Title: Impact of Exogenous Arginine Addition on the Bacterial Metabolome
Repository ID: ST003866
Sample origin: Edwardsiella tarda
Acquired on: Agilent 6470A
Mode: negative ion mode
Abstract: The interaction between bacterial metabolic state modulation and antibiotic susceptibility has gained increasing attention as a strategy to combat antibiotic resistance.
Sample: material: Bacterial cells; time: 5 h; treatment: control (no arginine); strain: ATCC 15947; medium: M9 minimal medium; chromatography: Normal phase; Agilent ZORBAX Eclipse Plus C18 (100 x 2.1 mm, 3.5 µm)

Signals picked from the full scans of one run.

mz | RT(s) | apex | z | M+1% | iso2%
329.022 | 350 | 1.8e6 | - | - | -
231.931 | 350 | 1.6e6 | - | - | -
398.158 | 350 | 1.6e6 | - | - | -
371.900 | 350 | 1.5e6 | - | - | -
193.951 | 350 | 1.3e6 | - | - | -
298.069 | 350 | 1.3e6 | - | - | -
132.867 | 350 | 1.3e6 | - | - | -
258.916 | 350 | 1.2e6 | - | - | -
269.041 | 350 | 9.8e5 | - | - | -
219.044 | 350 | 9.4e5 | - | - | -
452.922 | 350 | 8.5e5 | - | - | -
187.018 | 350 | 8.4e5 | - | - | -
113.007 | 350 | 7.1e5 | - | - | -
116.951 | 350 | 6.6e5 | - | - | -
373.032 | 350 | 6.2e5 | - | - | -
112.988 | 350 | 5.1e5 | - | - | -
261.036 | 350 | 3.0e6 | - | - | -
207.004 | 350 | 2.5e6 | - | - | -
192.928 | 350 | 1.9e6 | - | - | -
222.950 | 350 | 8.1e5 | - | - | -
396.890 | 350 | 7.4e5 | - | - | -
125.001 | 350 | 6.8e5 | - | - | -
593.130 | 350 | 5.9e5 | - | - | -
133.065 | 350 | 5.6e5 | - | - | -
201.054 | 350 | 5.5e5 | - | - | -
177.055 | 351 | 2.7e6 | - | - | -
221.003 | 351 | 2.0e6 | - | - | -
236.090 | 351 | 1.7e6 | - | - | -
103.919 | 351 | 1.2e6 | - | - | -
147.005 | 351 | 1.1e6 | - | - | -
194.923 | 351 | 7.5e5 | - | - | -
104.953 | 351 | 7.3e5 | - | - | -
167.011 | 351 | 5.3e5 | - | - | -
190.928 | 352 | 4.2e6 | - | - | -
343.139 | 352 | 4.0e6 | - | - | -
178.992 | 352 | 2.9e6 | - | - | -
283.020 | 352 | 2.2e6 | - | - | -
190.992 | 352 | 2.2e6 | - | - | -
146.986 | 352 | 2.1e6 | - | - | -
169.007 | 352 | 1.9e6 | - | - | -
289.934 | 352 | 1.5e6 | - | - | -
215.032 | 352 | 1.2e6 | - | - | -
213.014 | 352 | 1.1e6 | - | - | -
326.903 | 352 | 1.0e6 | - | - | -
149.060 | 352 | 1.0e6 | - | - | -
420.841 | 352 | 6.4e5 | - | - | -
333.017 | 352 | 4.6e6 | - | - | -
289.010 | 352 | 4.3e6 | - | - | -
286.994 | 352 | 4.0e6 | - | - | -
202.993 | 352 | 3.0e6 | - | - | -
297.134 | 352 | 2.7e6 | - | - | -
198.998 | 352 | 2.7e6 | - | - | -
152.996 | 352 | 2.5e6 | - | - | -
363.028 | 352 | 2.3e6 | - | - | -
193.008 | 352 | 1.6e6 | - | - | -
1075.060 | 352 | 1.5e6 | 2 | 135 | -
137.034 | 352 | 1.2e6 | - | - | -
320.980 | 352 | 1.1e6 | - | - | -
292.010 | 352 | 1.0e6 | - | - | -
338.874 | 352 | 1.0e6 | - | - | -
1086.552 | 352 | 8.6e5 | - | - | -
112.962 | 352 | 7.5e5 | - | - | -
357.921 | 352 | 7.4e5 | - | - | -
116.904 | 352 | 6.8e5 | - | - | -
669.347 | 353 | 3.6e6 | 1 | 36 | -
285.016 | 353 | 2.0e6 | - | - | -
146.937 | 353 | 1.4e6 | - | - | -
245.139 | 353 | 1.2e6 | - | - | -
266.947 | 353 | 9.6e5 | - | - | -
203.013 | 353 | 9.4e5 | - | - | -
799.458 | 353 | 8.8e5 | - | - | -
210.982 | 353 | 8.8e5 | - | - | -
352.011 | 353 | 7.4e5 | - | - | -
239.077 | 353 | 6.8e5 | - | - | -
377.047 | 353 | 3.8e6 | - | - | -
334.995 | 353 | 3.7e6 | - | - | -
271.067 | 353 | 3.4e6 | - | - | -
287.032 | 353 | 2.6e6 | - | - | -
196.983 | 353 | 2.2e6 | - | - | -
166.991 | 353 | 1.9e6 | - | - | -
118.926 | 353 | 1.7e6 | - | - | -
108.020 | 353 | 1.5e6 | - | - | -
168.029 | 353 | 1.2e6 | - | - | -
299.032 | 353 | 9.9e5 | - | - | -
409.048 | 353 | 8.3e5 | - | - | -
166.014 | 353 | 8.1e5 | - | - | -
201.013 | 353 | 7.8e5 | - | - | -
422.991 | 353 | 7.7e5 | - | - | -
214.993 | 354 | 3.8e6 | - | - | -
349.011 | 354 | 3.7e6 | - | - | -
125.096 | 354 | 3.5e6 | - | - | -
210.999 | 354 | 3.4e6 | - | - | -
381.018 | 354 | 3.4e6 | - | - | -
445.031 | 354 | 2.5e6 | - | - | -
345.054 | 354 | 2.1e6 | - | - | -
253.010 | 354 | 2.0e6 | - | - | -
155.070 | 354 | 1.9e6 | - | - | -
395.034 | 354 | 1.8e6 | - | - | -
380.158 | 354 | 1.3e6 | - | - | -
201.112 | 354 | 1.2e6 | - | - | -
